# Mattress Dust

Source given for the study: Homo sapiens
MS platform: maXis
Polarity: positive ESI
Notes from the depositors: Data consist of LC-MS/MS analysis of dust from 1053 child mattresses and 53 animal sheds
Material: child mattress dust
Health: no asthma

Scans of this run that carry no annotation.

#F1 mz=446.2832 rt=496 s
	133.084(0.058)
	144.078(0.030)
	177.110(0.031)
	437.225(0.031)
	443.271(0.089)
	443.333(0.118)
	443.774(0.081)
	444.270(0.026)
	444.332(0.107)
	446.283(1.000)

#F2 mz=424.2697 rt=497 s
	133.085(0.113)
	205.086(0.128)
	289.155(0.093)
	309.276(0.228)
	383.178(0.188)
	385.177(0.125)
	421.259(0.144)
	421.758(0.170)
	422.273(0.080)
	424.270(1.000)

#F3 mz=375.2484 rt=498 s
	249.111(0.050)
	271.185(0.049)
	283.263(0.221)
	284.263(0.196)
	285.263(0.071)
	373.352(0.049)
	375.246(1.000)

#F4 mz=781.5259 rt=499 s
	781.525(1.000)

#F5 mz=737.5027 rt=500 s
	737.502(1.000)

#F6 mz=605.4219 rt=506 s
	133.085(0.008)
	605.421(1.000)

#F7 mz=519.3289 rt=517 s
	133.086(0.075)
	166.090(0.038)
	177.107(0.033)
	377.217(0.042)
	400.231(0.034)
	516.324(0.047)
	516.817(0.051)
	517.366(0.647)
	519.329(1.000)

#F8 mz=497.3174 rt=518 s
	133.084(0.061)
	144.077(0.055)
	177.107(0.028)
	333.187(0.033)
	421.246(0.029)
	481.251(0.033)
	494.316(0.029)
	494.807(0.033)
	497.316(1.000)

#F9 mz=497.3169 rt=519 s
	133.085(0.045)
	188.100(0.048)
	289.155(0.046)
	333.184(0.067)
	481.253(0.046)
	494.810(0.039)
	497.316(1.000)

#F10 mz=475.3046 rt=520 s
	177.108(0.039)
	282.278(0.167)
	283.279(0.041)
	333.183(0.042)
	443.300(0.049)
	472.238(0.144)
	472.799(0.057)
	473.236(0.056)
	473.344(0.522)
	475.304(1.000)

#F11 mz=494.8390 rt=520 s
	133.082(0.774)
	144.075(0.700)
	188.105(0.685)
	282.273(1.000)
	333.188(0.710)
	377.212(0.611)
	419.228(0.611)

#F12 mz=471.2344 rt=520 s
	133.084(0.071)
	142.936(0.214)
	144.078(0.042)
	177.108(0.035)
	377.207(0.034)
	391.274(0.081)
	392.274(0.035)
	471.235(1.000)

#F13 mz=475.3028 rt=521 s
	142.942(0.039)
	233.069(0.054)
	282.277(0.197)
	377.204(0.043)
	472.238(0.070)
	472.289(0.085)
	472.794(0.069)
	473.226(0.091)
	473.339(0.351)
	475.301(1.000)

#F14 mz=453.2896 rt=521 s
	369.291(0.281)
	370.297(0.222)
	371.300(0.093)
	450.273(0.112)
	453.290(1.000)

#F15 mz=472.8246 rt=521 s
	142.938(0.219)
	144.078(0.059)
	166.082(0.034)
	177.111(0.039)
	377.206(0.046)
	391.281(0.057)
	471.233(1.000)

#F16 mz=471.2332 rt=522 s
	142.938(0.151)
	144.074(0.052)
	471.232(1.000)

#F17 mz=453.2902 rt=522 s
	369.302(0.142)
	370.297(0.214)
	371.300(0.126)
	450.783(0.078)
	453.288(1.000)

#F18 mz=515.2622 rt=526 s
	133.086(0.033)
	142.936(0.065)
	177.112(0.074)
	239.150(0.071)
	395.319(0.039)
	435.300(0.053)
	515.262(1.000)

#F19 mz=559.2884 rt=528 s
	439.336(0.093)
	440.339(0.032)
	559.289(1.000)

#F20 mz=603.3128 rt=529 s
	133.087(0.046)
	283.260(0.058)
	308.292(0.108)
	483.366(0.092)
	523.347(0.055)
	603.313(1.000)

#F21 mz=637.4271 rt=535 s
	141.049(0.018)
	155.061(0.021)
	171.061(0.020)
	199.090(0.017)
	227.120(0.019)
	243.119(0.040)
	331.178(0.018)
	635.413(0.048)
	637.427(1.000)

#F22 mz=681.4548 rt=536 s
	287.144(0.047)
	678.477(0.094)
	679.443(0.063)
	681.454(1.000)

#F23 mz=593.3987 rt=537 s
	112.051(0.027)
	155.069(0.027)
	171.060(0.064)
	199.092(0.054)
	215.089(0.037)
	287.145(0.046)
	303.149(0.027)
	507.295(0.030)
	591.383(0.037)
	593.400(1.000)

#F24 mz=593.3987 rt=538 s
	127.035(0.060)
	155.066(0.052)
	156.073(0.035)
	171.061(0.041)
	199.092(0.053)
	200.100(0.031)
	215.085(0.034)
	287.145(0.043)
	591.395(0.031)
	593.399(1.000)

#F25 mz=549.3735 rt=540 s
	127.034(0.036)
	142.059(0.026)
	155.066(0.042)
	171.059(0.090)
	200.100(0.036)
	243.117(0.056)
	259.113(0.025)
	493.313(0.032)
	549.372(1.000)

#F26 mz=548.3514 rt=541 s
	127.037(0.055)
	133.085(0.042)
	155.066(0.105)
	171.061(0.052)
	177.110(0.067)
	259.115(0.053)
	287.140(0.041)
	545.403(0.054)
	546.400(0.047)
	548.351(1.000)

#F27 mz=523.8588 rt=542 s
	133.083(0.921)
	144.076(0.638)
	166.087(0.337)
	177.111(1.000)
	221.137(0.503)
	289.154(0.362)
	333.187(0.448)
	377.219(0.721)
	443.288(0.387)
	521.328(0.580)

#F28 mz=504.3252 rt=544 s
	133.085(0.042)
	144.077(0.048)
	156.078(0.046)
	177.107(0.062)
	188.100(0.043)
	333.184(0.049)
	501.323(0.085)
	501.808(0.051)
	502.376(0.056)
	504.324(1.000)

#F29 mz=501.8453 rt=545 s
	133.085(0.610)
	144.075(1.000)
	166.085(0.809)
	177.111(0.384)
	221.131(0.390)
	233.070(0.335)
	289.169(0.493)
	331.174(0.302)
	333.186(0.507)
	377.212(0.597)

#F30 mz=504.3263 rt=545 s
	133.084(0.062)
	144.076(0.050)
	166.088(0.040)
	177.110(0.051)
	377.216(0.052)
	501.314(0.051)
	501.372(0.087)
	501.808(0.063)
	502.375(0.068)
	504.325(1.000)
